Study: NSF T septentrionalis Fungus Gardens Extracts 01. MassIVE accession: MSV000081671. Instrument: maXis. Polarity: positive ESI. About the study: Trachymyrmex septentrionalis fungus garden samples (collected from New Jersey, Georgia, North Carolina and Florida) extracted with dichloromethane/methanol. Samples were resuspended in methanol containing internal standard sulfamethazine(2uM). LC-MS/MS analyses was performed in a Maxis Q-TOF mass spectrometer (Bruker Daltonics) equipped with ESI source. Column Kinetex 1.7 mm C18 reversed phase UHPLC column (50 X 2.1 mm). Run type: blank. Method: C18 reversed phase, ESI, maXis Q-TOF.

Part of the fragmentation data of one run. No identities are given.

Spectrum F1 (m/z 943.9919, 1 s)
943.9918/1.000
685.5148/0.054
551.0552/0.041

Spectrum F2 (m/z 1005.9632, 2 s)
1005.9628/1.000
991.0323/0.022
989.9906/0.051
928.7915/0.021
902.0040/0.019
843.9824/0.016

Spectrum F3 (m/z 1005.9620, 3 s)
1005.9645/1.000
993.0749/0.017
956.0079/0.019
901.9888/0.024
881.9773/0.023
675.9753/0.017
358.9947/0.019

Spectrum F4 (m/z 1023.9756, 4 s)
1023.9775/0.326
1022.0497/0.047
1007.9680/0.064
1006.9626/0.308
1006.1353/0.054
1005.9670/1.000
990.0042/0.058
980.4586/0.050

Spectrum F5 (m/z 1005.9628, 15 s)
1005.9641/1.000
901.9923/0.013
881.9496/0.014
791.0005/0.012
789.9772/0.031
770.9445/0.013
769.9721/0.024
753.9737/0.014
677.9961/0.013
138.9845/0.014

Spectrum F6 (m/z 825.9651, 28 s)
825.9656/1.000
741.3589/0.055
641.1616/0.077
569.0562/0.096
559.0775/0.055
521.3190/0.086
337.9131/0.053
284.9072/0.079
216.0766/0.054

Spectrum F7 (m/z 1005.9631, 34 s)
1005.9632/1.000
989.9762/0.024
933.2854/0.017
913.7454/0.018
901.9944/0.027
881.9605/0.019
695.9153/0.019
677.9659/0.018
259.0696/0.019

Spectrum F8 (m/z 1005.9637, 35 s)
1005.9618/1.000
1004.2469/0.016
919.9748/0.016
869.9797/0.015
845.9446/0.024
791.1718/0.015
789.9780/0.021
733.9366/0.018
657.9265/0.020
102.9672/0.027

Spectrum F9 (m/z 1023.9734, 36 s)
1023.9756/0.168
1007.9614/0.045
1006.9634/0.169
1005.9584/1.000
923.0123/0.038
922.0306/0.046
893.9386/0.037
864.8998/0.038
824.5518/0.049
100.1111/0.045

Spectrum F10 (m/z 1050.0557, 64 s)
1047.9861/0.158
1006.9510/0.149
1005.9507/0.171
944.0067/0.128
923.0199/0.178
922.0038/1.000
760.8273/0.108
621.7859/0.122
533.5139/0.227
500.5423/0.130

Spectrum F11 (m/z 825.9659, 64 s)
825.9645/1.000
824.0248/0.026
823.0177/0.052
822.3653/0.017
822.0181/0.084
693.9645/0.021
633.8044/0.017
581.9311/0.033
574.7413/0.022
510.9263/0.017

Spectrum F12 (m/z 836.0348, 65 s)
836.0303/0.876
808.9990/0.316
808.0021/1.000
718.1509/0.117
562.8367/0.099
556.8226/0.154
430.9677/0.093
402.2669/0.107
351.1369/0.107
330.2098/0.102

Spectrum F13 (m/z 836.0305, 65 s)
836.0325/0.941
810.0140/0.121
809.0263/0.057
807.9977/1.000
783.9059/0.074
633.7250/0.076
600.9753/0.060
543.9625/0.073
502.8375/0.074
457.7889/0.060

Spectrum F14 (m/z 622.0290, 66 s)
622.0264/1.000
550.8754/0.078
540.0065/0.193
477.9871/0.238
473.0593/0.072
457.9789/0.064
456.0120/0.056
337.9074/0.062
289.1774/0.062
287.9846/0.054

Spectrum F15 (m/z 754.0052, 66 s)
714.9510/0.053
713.9545/0.342
712.9409/0.110
712.0457/0.050
711.9561/1.000
708.0020/0.041
606.9808/0.037
579.9384/0.115
559.9441/0.045
507.8745/0.036

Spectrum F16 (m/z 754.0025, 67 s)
714.0176/0.042
713.9554/0.265
712.9584/0.115
711.9589/1.000
643.1459/0.039
639.8707/0.034
593.2729/0.050
563.9700/0.044
528.8898/0.031
445.9286/0.031

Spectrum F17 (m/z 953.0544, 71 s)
923.0176/0.282
922.0121/1.000
901.9968/0.114
769.0173/0.058
677.9963/0.050
483.4707/0.054
442.4793/0.055
424.4707/0.067
380.0117/0.050
353.2648/0.050

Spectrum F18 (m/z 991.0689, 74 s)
923.0145/0.263
922.0126/1.000
789.9996/0.065
678.0189/0.086
677.6712/0.064
542.5245/0.079
533.5070/0.178
498.4938/0.080
420.1391/0.082
341.8034/0.064

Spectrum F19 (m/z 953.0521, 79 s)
923.0151/0.151
922.0119/1.000
901.9990/0.038
788.7377/0.050
754.8203/0.040
688.5806/0.047
610.9726/0.047
553.8782/0.039
415.2715/0.040
309.0379/0.049

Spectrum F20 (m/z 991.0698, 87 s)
923.0162/0.161
922.1014/0.098
922.0095/1.000
839.1509/0.079
749.2733/0.071
706.8580/0.101
702.0580/0.080
544.8133/0.089
364.3138/0.300
305.1693/0.078

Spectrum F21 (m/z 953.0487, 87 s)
923.9993/0.111
923.0016/0.267
922.0128/1.000
901.9944/0.221
789.9899/0.124
731.8842/0.081
680.4485/0.098
532.7341/0.112
424.4761/0.111
395.4867/0.087

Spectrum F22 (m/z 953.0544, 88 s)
923.0056/0.159
922.0092/1.000
902.0239/0.072
742.9885/0.049
726.6133/0.050
498.4924/0.062
451.4958/0.144
445.4205/0.049
442.4998/0.056
386.4775/0.063

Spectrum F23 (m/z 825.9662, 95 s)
825.9643/1.000
823.0115/0.079
822.0099/0.088
807.4759/0.027
790.0250/0.022
693.9333/0.034
648.8013/0.021
579.4154/0.024
532.8303/0.025
496.0088/0.038

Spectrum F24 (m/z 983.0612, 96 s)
943.9853/0.103
927.6216/0.043
923.0036/0.208
922.0123/1.000
885.0028/0.052
813.7730/0.054
718.5953/0.043
629.9767/0.056
589.0012/0.056
359.0241/0.049

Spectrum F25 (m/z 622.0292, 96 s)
622.0300/1.000
558.0122/0.106
548.8576/0.036
541.0094/0.061
540.0207/0.124
502.2069/0.035
478.9936/0.042
365.1427/0.035
272.9272/0.043
245.9318/0.038

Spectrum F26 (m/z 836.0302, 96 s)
836.0329/0.538
808.9944/0.194
807.9935/1.000
785.9211/0.059
675.9982/0.074
603.0871/0.063
592.0316/0.093
482.8478/0.066
431.0276/0.063
276.8979/0.068

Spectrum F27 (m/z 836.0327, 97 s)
836.0338/0.639
810.0148/0.060
809.9721/0.060
808.9980/0.197
808.0989/0.077
808.0031/1.000
734.9548/0.064
656.8937/0.064
640.6675/0.062
581.9357/0.075

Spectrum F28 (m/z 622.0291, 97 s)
622.0311/1.000
540.0128/0.170
524.0162/0.049
494.0030/0.061
478.0279/0.054
477.9834/0.054
476.1069/0.076
340.0116/0.048
291.9345/0.058
267.9438/0.047

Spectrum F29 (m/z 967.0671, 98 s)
923.0154/0.342
922.0915/0.175
922.0117/1.000
886.5814/0.089
841.0980/0.080
666.8530/0.097
656.0522/0.080
584.9146/0.075
519.5070/0.106
386.4713/0.115

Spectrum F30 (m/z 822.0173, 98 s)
822.0197/1.000
689.8296/0.120
668.9325/0.110
658.6749/0.105
654.6103/0.099
594.7791/0.117
486.9409/0.099
466.9631/0.097
422.0652/0.116
366.9386/0.094
